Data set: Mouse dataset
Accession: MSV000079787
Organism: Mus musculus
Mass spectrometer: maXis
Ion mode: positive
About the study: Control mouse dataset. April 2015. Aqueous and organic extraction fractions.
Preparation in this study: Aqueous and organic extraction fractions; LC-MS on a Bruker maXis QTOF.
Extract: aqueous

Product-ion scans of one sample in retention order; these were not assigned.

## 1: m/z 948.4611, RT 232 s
m/z  RelativeIntensity
948.4680  11
943.4432  11
486.2188  16
388.1544  17
387.1513  90
317.1157  29
316.1126  100
302.1567  10
301.1495  20
288.1180  31
245.0757  26
227.0647  44
133.0597  14
129.1037  9

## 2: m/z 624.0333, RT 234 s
m/z  RelativeIntensity
622.0282  100
558.0186  4
540.0052  12
477.9882  5

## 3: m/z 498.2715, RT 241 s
m/z  RelativeIntensity
339.1907  25
272.1261  25
255.1460  30
252.0899  24
244.1295  31
240.1319  31
235.0160  28
227.0955  33
195.1147  27
181.0602  23
173.1297  27
136.0753  37
129.1021  100
102.0573  35

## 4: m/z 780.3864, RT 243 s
m/z  RelativeIntensity
772.4008  31
673.3460  29
672.8515  74
672.3502  67
616.2775  37
578.2945  31
428.1813  27
327.1671  28
326.1707  40
298.1753  29
227.1030  100
217.0806  38
199.1045  46
189.0891  23

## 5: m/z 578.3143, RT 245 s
m/z  RelativeIntensity
390.1956  20
325.2180  25
261.1587  36
234.1745  21
233.1650  100
226.1564  48
226.1173  28
187.1064  32
173.0896  36
136.0751  23
129.1038  37
120.0829  24
110.0726  18
102.0555  25

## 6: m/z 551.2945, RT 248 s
m/z  RelativeIntensity
488.2935  29
472.2812  27
369.1819  22
323.1689  20
252.1044  20
226.1570  51
213.0794  26
207.1090  21
187.1071  100
185.0897  27
173.1271  20
159.1092  19
129.1020  53
120.0808  32

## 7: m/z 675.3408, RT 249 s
m/z  RelativeIntensity
675.3393  17
631.3129  16
544.2043  16
415.1715  19
347.2367  15
344.1254  19
260.1973  14
244.1283  23
226.1183  24
216.1309  14
213.0850  35
185.0908  20
130.1020  20
129.1024  100

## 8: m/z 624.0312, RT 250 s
m/z  RelativeIntensity
622.0292  100
540.0081  14
477.9867  6

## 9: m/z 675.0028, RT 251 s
m/z  RelativeIntensity
554.3180  23
497.2060  21
485.4321  19
415.1589  19
326.1736  22
244.1320  26
226.1178  30
213.0866  62
185.0909  27
169.0933  20
136.0686  20
129.1031  100
120.0830  22
110.0729  22

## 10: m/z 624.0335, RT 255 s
m/z  RelativeIntensity
622.0286  100
558.0157  5
540.0040  14
477.9873  6

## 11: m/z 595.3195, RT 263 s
m/z  RelativeIntensity
460.2330  26
344.1434  23
260.0967  26
242.1841  25
219.1475  25
218.1501  23
211.1087  27
201.1220  25
173.1281  80
159.0941  26
141.0687  25
136.0716  23
129.1017  100
120.0783  42

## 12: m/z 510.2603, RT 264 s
m/z  RelativeIntensity
373.1888  11
344.1266  14
274.2076  11
244.1293  21
240.1320  20
226.1184  24
219.0774  11
216.1344  13
215.1391  24
213.0851  27
209.0906  10
201.0855  11
129.1022  100
102.0563  12

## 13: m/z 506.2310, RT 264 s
m/z  RelativeIntensity
497.1997  32
283.1419  29
240.1298  22
236.1239  27
235.1187  22
226.1182  25
215.1377  35
213.0889  32
207.1253  22
198.1271  22
187.1055  23
136.0754  74
129.1022  100
120.0795  32

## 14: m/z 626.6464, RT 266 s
m/z  RelativeIntensity
625.0420  17
624.0330  63
623.0351  45
574.3459  17
569.2482  16
549.2634  23
530.1928  23
350.1344  16
244.1288  31
226.1186  62
213.0865  25
129.1010  100
110.0696  19
104.0524  19

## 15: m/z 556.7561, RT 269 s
m/z  RelativeIntensity
497.2107  18
400.1619  22
285.1344  30
237.1218  100
235.1164  36
213.0877  16
207.1271  19
193.0943  21
166.0570  15
136.0744  49
129.1053  30
120.0807  18
110.0700  38
102.0583  16

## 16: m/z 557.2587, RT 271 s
m/z  RelativeIntensity
498.2157  33
382.1890  25
380.6886  25
257.1382  50
237.1225  100
235.1183  32
228.1322  26
213.0886  28
166.0597  34
155.0833  41
136.0757  38
129.1010  61
120.0789  46
110.0729  44

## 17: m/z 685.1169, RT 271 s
m/z  RelativeIntensity
622.0320  100
609.0055  28
426.1966  26
357.1740  23
353.2322  24
283.1823  26
226.1498  27
213.0845  46
201.1236  38
187.1065  23
143.0843  30
129.1010  82
127.0853  24
110.0700  23

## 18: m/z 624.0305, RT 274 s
m/z  RelativeIntensity
622.0287  100
558.0152  5
540.0064  17
477.9899  5
475.9947  4

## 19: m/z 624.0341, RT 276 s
m/z  RelativeIntensity
622.0279  100
558.0142  6
540.0044  11
477.9893  5

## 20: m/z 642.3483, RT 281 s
m/z  RelativeIntensity
638.3052  29
593.3461  29
314.1314  31
241.0909  32
228.1316  29
227.1010  28
221.1348  28
215.1407  28
185.0563  28
155.0794  39
143.1161  40
129.1020  100
120.0788  53
110.0745  45

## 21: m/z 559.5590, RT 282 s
m/z  RelativeIntensity
545.9822  21
545.6473  19
467.2193  28
244.1323  21
240.1345  20
226.1183  30
209.0954  34
201.1212  19
185.0889  23
184.1087  26
166.0611  20
129.1017  100
115.0834  24
110.0704  24

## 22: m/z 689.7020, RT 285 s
m/z  RelativeIntensity
548.2814  32
471.2564  31
433.7172  33
358.1570  31
350.2209  40
240.1337  37
237.1336  87
220.1072  36
209.1381  63
186.1213  29
166.0619  37
129.1032  100
120.0791  30
110.0737  29

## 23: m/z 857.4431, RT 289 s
m/z  RelativeIntensity
857.4449  35
644.3881  15
527.2740  22
499.2742  21
415.1989  21
414.1970  51
397.1732  19
357.1773  66
246.1761  24
245.0926  15
244.0914  100
227.0679  17
216.0990  31
129.1026  17

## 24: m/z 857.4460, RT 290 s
m/z  RelativeIntensity
857.4468  18
644.3779  14
532.3109  17
531.3151  17
527.2858  20
415.2014  18
414.1972  37
361.2050  17
357.1779  35
312.1566  15
244.0927  100
226.0780  15
216.0978  39
129.1012  16

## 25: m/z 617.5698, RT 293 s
m/z  RelativeIntensity
558.0153  31
540.0087  64
455.9873  22
415.9721  29
353.9575  31
350.2110  36
311.9448  23
237.1344  100
223.1538  32
175.1074  37
166.0605  30
159.0894  76
129.1020  79
110.0721  28

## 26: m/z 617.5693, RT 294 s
m/z  RelativeIntensity
540.0035  63
477.9879  25
455.9765  27
330.1654  30
237.1342  70
226.1557  36
220.1121  24
217.0806  33
213.0850  38
207.0912  27
166.0605  27
159.0921  74
129.1016  100
110.0736  37

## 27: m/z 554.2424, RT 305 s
m/z  RelativeIntensity
554.2441  100
536.2348  17
518.2265  19
500.2245  23
337.1156  23
336.1182  16
283.1619  16
211.1417  17
201.1232  19
199.1071  15
159.0890  17
136.0740  35
129.0994  23
110.0697  17

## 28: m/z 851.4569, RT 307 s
m/z  RelativeIntensity
626.8445  65
626.3389  100
574.8263  63
541.7874  48
541.2841  85
532.7736  62
532.2760  52
527.2896  78
500.7712  69
500.2699  62
356.1457  54
199.1070  58
171.1099  50
129.1034  56

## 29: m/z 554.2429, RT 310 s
m/z  RelativeIntensity
554.2468  100
537.2436  22
536.2278  34
518.2205  37
480.3112  17
463.0656  19
391.0172  16
354.1719  16
264.9626  16
238.1232  15
159.0954  18
136.0766  22
129.1005  20
120.0767  38

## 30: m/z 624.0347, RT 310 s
m/z  RelativeIntensity
622.0297  100
540.0054  13
477.9905  4

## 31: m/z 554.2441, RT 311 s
m/z  RelativeIntensity
554.2416  100
537.2447  19
536.2333  31
518.2252  29
492.7648  14
455.7392  13
343.1683  13
331.1568  13
326.1642  17
293.1224  14
270.1221  17
213.0832  14
121.0296  13
120.0789  16

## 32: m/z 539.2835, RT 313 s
m/z  RelativeIntensity
539.2900  15
536.4282  14
536.0199  14
502.2572  19
396.2249  16
376.2631  15
340.3610  16
201.1195  15
159.0961  13
157.1261  17
149.9997  16
148.0034  100
136.0728  16
121.0821  14

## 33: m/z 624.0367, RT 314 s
m/z  RelativeIntensity
622.0280  100
558.0153  6
540.0055  16
477.9861  6

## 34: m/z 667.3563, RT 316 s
m/z  RelativeIntensity
622.0222  100
498.2762  16
497.2239  18
478.1415  17
378.1612  19
286.0107  16
251.1493  20
233.1192  22
202.0798  19
187.1073  18
159.0881  19
129.1084  18
120.0789  34
102.0559  22

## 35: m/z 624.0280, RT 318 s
m/z  RelativeIntensity
622.0294  100
558.0184  4
540.0060  12
477.9872  5

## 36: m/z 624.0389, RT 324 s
m/z  RelativeIntensity
624.0322  4
622.0295  100
558.0187  5
540.0066  14
477.9865  5

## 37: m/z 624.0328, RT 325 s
m/z  RelativeIntensity
622.0283  100
558.0159  5
540.0052  12
477.9879  7
455.9904  5

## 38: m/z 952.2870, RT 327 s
m/z  RelativeIntensity
682.6327  25
520.2577  25
383.1545  25
373.1845  52
300.1240  25
262.1006  25
260.1060  100
243.1353  26
215.1385  52
201.1243  26
187.1435  43
149.0728  37
129.1021  54
104.0515  31

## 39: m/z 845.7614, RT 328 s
m/z  RelativeIntensity
796.9854  34
733.4534  28
732.9460  28
669.4033  24
383.1632  21
373.1887  28
300.1205  38
260.1061  100
215.1387  44
187.1422  60
183.1128  22
175.1186  33
149.0742  32
129.1022  54

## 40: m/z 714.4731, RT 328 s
m/z  RelativeIntensity
661.4112  30
373.1907  22
304.1157  24
278.1126  24
260.1068  75
217.0803  25
215.1390  30
187.1438  45
186.1226  21
169.0982  21
136.0758  56
129.1014  100
120.0841  26
110.0719  34

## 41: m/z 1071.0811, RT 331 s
m/z  RelativeIntensity
1064.6039  28
1017.5793  31
903.0023  28
619.3268  34
520.2647  53
443.2463  33
373.1902  57
261.1017  35
260.1064  76
215.1400  31
187.1424  100
149.0723  29
129.1022  41
104.0527  41

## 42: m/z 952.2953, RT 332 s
m/z  RelativeIntensity
790.4692  44
725.9449  27
661.3924  22
373.1893  36
300.1183  35
261.1139  31
260.1061  100
243.1338  33
243.0768  33
201.1225  26
187.1458  23
129.1013  73
120.0807  24
104.0510  23

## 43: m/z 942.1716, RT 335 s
m/z  RelativeIntensity
675.3920  49
669.3992  45
577.2654  46
373.1851  60
300.1174  43
260.1066  100
227.1732  76
199.1774  45
187.1445  41
175.1178  84
169.1339  51
136.0727  53
129.1027  73
120.0811  55

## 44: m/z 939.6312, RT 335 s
m/z  RelativeIntensity
668.9058  40
666.3762  41
559.3297  40
374.1789  45
373.1840  55
260.1053  100
227.1741  59
199.1783  71
186.1267  63
175.1171  44
157.0964  40
136.0750  48
129.1002  53
101.0737  40

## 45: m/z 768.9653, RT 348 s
m/z  RelativeIntensity
732.9541  31
604.3803  35
401.1656  34
357.1736  34
300.1268  39
285.1581  33
260.1049  74
251.1512  30
215.1389  50
187.1440  43
186.1230  30
136.0772  49
129.1017  100
110.0716  37

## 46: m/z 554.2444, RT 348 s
m/z  RelativeIntensity
554.2477  100
537.2451  13
536.2352  30
486.5727  12
372.9811  12
346.6685  18
343.0650  12
323.9637  13
226.1466  14
212.1189  16
191.0850  12
155.0821  12
143.0089  14
129.1014  14

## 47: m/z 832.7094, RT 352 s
m/z  RelativeIntensity
775.3874  27
525.2788  29
400.2228  33
373.1763  26
318.1761  27
254.1514  27
233.1610  26
228.1698  29
225.1163  25
217.0817  34
209.0954  26
186.1218  28
136.0740  50
129.1015  100

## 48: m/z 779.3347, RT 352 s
m/z  RelativeIntensity
727.8778  25
634.8555  26
357.1667  24
300.1149  31
260.1086  70
233.1588  29
229.1140  26
201.1233  63
187.1471  28
136.0754  76
129.1015  100
120.0807  30
110.0680  23
104.0506  32

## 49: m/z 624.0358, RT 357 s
m/z  RelativeIntensity
622.0286  100
558.0148  4
540.0024  13
477.9867  5
393.9712  4

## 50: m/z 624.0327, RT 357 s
m/z  RelativeIntensity
622.0286  100
558.0142  6
540.0052  14
477.9879  8
393.9708  5

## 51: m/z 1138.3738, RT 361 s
m/z  RelativeIntensity
688.2827  31
550.0930  34
363.1609  26
302.1072  27
285.1495  24
235.1026  27
232.1267  26
226.1220  31
201.1203  34
171.1150  24
136.0771  24
129.1014  100
120.0789  28
104.0534  27

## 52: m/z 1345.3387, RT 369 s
m/z  RelativeIntensity
887.7856  35
694.6074  31
694.3445  28
694.1051  27
683.3065  28
666.0831  28
654.6209  34
320.1319  27
207.1130  37
187.1069  100
181.0599  35
136.0756  39
120.0798  59
110.0722  32

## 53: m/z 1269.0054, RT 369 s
m/z  RelativeIntensity
854.7598  34
694.6096  49
659.0980  39
658.8408  32
578.2969  33
527.7025  32
527.4727  29
523.8737  81
187.1076  100
136.0766  57
129.0990  53
121.0841  55
120.0803  89
110.0711  32

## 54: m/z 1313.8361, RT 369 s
m/z  RelativeIntensity
1305.1306  27
694.8594  34
694.5964  41
683.3541  24
666.3547  26
662.8463  26
660.3311  28
555.6819  24
523.8536  27
379.1606  25
187.1059  100
129.1038  35
120.0790  95
110.0717  63

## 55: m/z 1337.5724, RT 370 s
m/z  RelativeIntensity
1332.6241  36
925.4761  38
694.8661  33
676.8321  35
661.5925  37
555.6917  36
550.0897  48
248.1151  33
216.0954  34
191.1158  78
187.1058  90
129.1006  46
120.0802  100
110.0716  76

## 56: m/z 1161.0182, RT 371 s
m/z  RelativeIntensity
945.9374  35
694.6126  35
659.0987  36
657.3344  35
556.0979  35
555.4868  35
546.6852  38
546.2760  40
284.1082  34
187.1060  86
136.0762  62
129.1032  62
120.0803  100
110.0703  61

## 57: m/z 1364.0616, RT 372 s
m/z  RelativeIntensity
1361.5474  32
1361.2646  30
887.7827  37
715.3706  37
694.6003  33
694.0950  31
654.8341  29
550.0920  31
523.8601  33
338.1453  34
187.1060  100
129.1008  52
120.0806  77
110.0697  35

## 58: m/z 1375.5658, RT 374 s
m/z  RelativeIntensity
1339.2601  29
888.7967  27
694.6104  29
694.3555  45
687.3516  29
658.8203  26
550.3057  27
550.0930  30
518.2571  27
219.1157  31
204.0929  34
187.1051  100
129.1009  62
120.0802  86

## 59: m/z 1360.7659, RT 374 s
m/z  RelativeIntensity
888.1211  41
694.5974  36
694.3508  50
690.3765  40
687.1187  41
665.8238  43
658.8423  40
578.6936  35
550.4917  40
320.1309  34
191.1142  56
187.1058  100
129.1026  35
120.0819  82

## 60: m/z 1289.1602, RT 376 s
m/z  RelativeIntensity
694.3596  56
687.6143  48
654.5891  35
641.3344  37
284.1230  39
266.1606  32
219.1085  37
216.0978  42
191.1156  45
187.1069  76
138.0565  31
136.0750  35
120.0821  100
110.0715  98

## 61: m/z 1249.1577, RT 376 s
m/z  RelativeIntensity
661.3207  38
641.3201  46
550.2922  38
550.0854  54
546.8912  37
533.0864  39
524.0664  44
200.1344  44
191.1159  42
187.1077  100
136.0729  39
129.1020  56
120.0813  96
110.0711  77

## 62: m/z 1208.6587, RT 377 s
m/z  RelativeIntensity
854.7510  40
694.3575  36
692.8358  37
658.8373  66
629.8300  38
546.4904  39
504.0587  37
320.1322  41
219.1082  54
217.0816  51
187.1067  55
129.0996  100
120.0815  82
110.0715  53

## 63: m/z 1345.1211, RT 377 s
m/z  RelativeIntensity
881.7481  34
694.3525  37
687.6038  44
687.3602  45
687.1190  36
666.1088  34
592.5060  34
550.0815  62
546.6977  37
546.2854  37
284.1223  36
191.1162  44
187.1099  83
120.0795  100

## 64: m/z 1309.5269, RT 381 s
m/z  RelativeIntensity
966.8205  31
694.6039  34
694.3492  37
694.1215  44
687.6093  33
666.3515  42
665.8475  37
555.6881  72
550.4838  32
191.1172  68
187.1053  87
129.1018  37
120.0795  100
110.0677  35

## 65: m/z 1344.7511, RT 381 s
m/z  RelativeIntensity
950.2747  37
887.7610  37
694.6190  48
659.0803  44
546.2805  36
527.6697  37
318.1526  31
284.1203  39
219.1160  33
191.1178  56
187.1074  100
169.0962  53
120.0789  31
110.0726  40

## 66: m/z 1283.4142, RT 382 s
m/z  RelativeIntensity
887.7841  40
687.8727  38
550.0992  53
549.9224  35
527.2694  35
524.2750  38
523.8741  44
284.1227  67
191.1198  94
187.1079  58
136.0743  65
129.1018  41
120.0810  100
110.0692  63

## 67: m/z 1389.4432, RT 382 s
m/z  RelativeIntensity
1387.4056  33
694.8613  32
694.5927  33
687.3642  42
687.0989  40
659.0889  30
634.5807  29
572.7097  32
552.0760  30
550.0916  42
284.1208  42
187.1061  83
129.0993  40
120.0812  100

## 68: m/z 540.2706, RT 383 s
m/z  RelativeIntensity
497.3386  6
481.2356  6
408.1824  6
405.4287  6
342.0370  6
326.2744  7
308.0902  22
286.1516  6
234.1910  14
233.1902  100
217.1532  6
179.0477  17
159.0954  6
129.1010  6

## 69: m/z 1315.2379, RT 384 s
m/z  RelativeIntensity
694.3461  23
694.1028  26
687.8852  26
687.8428  30
662.5906  23
529.6705  23
284.1218  28
191.1173  40
187.1079  44
169.0938  34
136.0772  25
129.1016  36
120.0798  100
110.0709  30

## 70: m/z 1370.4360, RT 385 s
m/z  RelativeIntensity
694.6019  39
687.6238  31
687.3582  49
677.0885  26
666.0970  25
659.3312  25
659.0746  26
654.5928  32
630.0750  27
552.0904  31
550.0789  32
523.8734  28
187.1087  32
120.0801  100

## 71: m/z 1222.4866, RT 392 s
m/z  RelativeIntensity
972.4725  28
887.7978  33
817.3857  32
687.3792  34
659.5752  29
658.8428  44
550.2678  33
523.8707  34
448.2523  29
216.1004  29
191.1185  28
187.1064  64
129.1023  38
120.0797  100

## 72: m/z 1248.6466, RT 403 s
m/z  RelativeIntensity
659.1148  19
568.2867  18
334.1351  29
314.1597  18
226.1586  37
226.1174  29
187.0692  18
185.1328  20
159.0771  17
136.0771  41
129.1001  34
120.0804  100
110.0712  23
103.0581  18

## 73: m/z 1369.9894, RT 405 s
m/z  RelativeIntensity
1364.5969  28
1361.8143  27
1359.8247  43
1358.8997  43
695.1087  27
666.3513  29
614.1505  27
555.6893  30
298.1385  28
231.1259  34
216.1001  31
136.0741  36
129.1018  43
120.0802  100

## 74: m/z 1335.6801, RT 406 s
m/z  RelativeIntensity
1329.6334  34
1270.6002  31
694.1078  49
659.3671  32
658.1106  38
574.8073  31
305.1623  31
284.1211  39
217.0939  34
201.1242  34
187.1062  37
157.1292  31
138.0527  38
120.0820  100

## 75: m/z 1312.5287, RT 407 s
m/z  RelativeIntensity
1304.5490  43
694.3473  29
687.3619  55
678.2919  29
659.0883  29
578.1069  33
555.4902  29
240.1287  32
199.1794  34
187.1048  46
129.1004  32
120.0821  100
115.0854  29
110.0735  36

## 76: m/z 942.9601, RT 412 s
m/z  RelativeIntensity
818.4341  34
343.1536  34
301.1321  36
300.1606  41
227.1654  34
207.1111  35
167.0774  34
160.0919  46
159.0891  37
136.0779  57
129.1024  100
120.0789  67
110.0703  53
104.0521  40

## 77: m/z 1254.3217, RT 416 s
m/z  RelativeIntensity
1244.8403  33
878.4304  29
659.0916  35
458.2188  43
334.1427  33
308.1562  29
260.1060  27
226.1171  27
159.1106  36
136.0766  45
130.0685  27
129.1015  73
120.0796  100
102.0497  26

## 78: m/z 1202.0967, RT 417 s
m/z  RelativeIntensity
819.4431  13
379.1552  13
357.1357  15
266.1575  16
244.0911  20
235.1037  15
229.0852  17
200.1353  13
183.1110  13
173.0874  14
136.0747  27
129.1017  47
120.0808  100
110.0712  13

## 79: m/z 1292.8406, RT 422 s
m/z  RelativeIntensity
571.2676  37
528.2349  18
471.2320  19
470.2268  31
357.1780  28
357.1397  60
343.1572  25
340.1534  18
319.1984  20
246.1093  47
244.0920  100
229.0792  40
227.0636  19
120.0819  28

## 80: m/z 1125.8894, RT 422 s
m/z  RelativeIntensity
488.2080  34
470.2202  41
357.1404  65
319.1978  35
246.1087  79
244.0908  100
229.0804  40
227.1015  35
199.1053  46
187.1444  34
136.0749  38
133.0589  34
129.1000  74
120.0788  71

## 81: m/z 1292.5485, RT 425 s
m/z  RelativeIntensity
571.2744  21
470.2254  34
425.2005  23
358.1375  17
357.1750  20
357.1391  75
246.1080  30
244.0931  100
229.0833  31
218.1481  17
201.0882  17
133.0607  23
120.0794  18
114.0557  16

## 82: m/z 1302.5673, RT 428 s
m/z  RelativeIntensity
1300.1832  15
1297.5509  15
1295.1720  17
1290.3003  15
357.1414  15
329.1904  19
266.1595  18
244.0946  17
237.1118  15
218.1497  16
214.0916  19
136.0749  16
129.1015  37
120.0801  100

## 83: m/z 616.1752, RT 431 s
m/z  RelativeIntensity
616.1767  100
614.1695  8
560.1728  6
558.1696  32
557.1663  45
545.1464  6
515.2150  7
509.1660  9
472.0294  5
455.1085  6
430.2795  6
198.1201  6
141.0687  6
104.1088  5

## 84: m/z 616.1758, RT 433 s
m/z  RelativeIntensity
616.1762  100
614.1810  7
559.1677  5
558.1636  17
557.1629  47
556.1691  2
555.1833  4
549.1577  2
543.1755  3
543.1414  4
510.3339  2
498.1538  3
496.1679  3
100.9550  4

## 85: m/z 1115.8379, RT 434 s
m/z  RelativeIntensity
941.2385  33
499.1781  31
470.2094  38
369.1771  44
366.1537  33
357.1398  57
319.1979  31
244.0949  100
241.0819  33
226.1123  33
216.0965  40
136.0748  42
129.1048  53
120.0817  72

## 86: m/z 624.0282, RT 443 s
m/z  RelativeIntensity
622.0282  100
558.0175  4
540.0004  14
477.9872  5

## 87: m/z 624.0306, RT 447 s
m/z  RelativeIntensity
622.0287  100
558.0163  6
540.0049  12
477.9877  7

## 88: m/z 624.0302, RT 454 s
m/z  RelativeIntensity
622.0288  100
558.0149  5
540.0064  12
477.9888  4

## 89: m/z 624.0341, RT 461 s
m/z  RelativeIntensity
622.0289  100
558.0153  5
540.0042  12
477.9893  7

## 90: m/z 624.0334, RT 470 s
m/z  RelativeIntensity
622.0288  100
558.0150  5
540.0067  13
477.9884  5
455.9871  4

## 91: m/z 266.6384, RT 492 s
m/z  RelativeIntensity
210.9711  17
198.9689  20
192.9539  17
184.0728  100
180.9552  41
166.0592  20
163.9570  20
162.9449  66
154.9409  36
136.9320  44
130.9985  13
118.9201  37
112.9907  48
104.1068  82
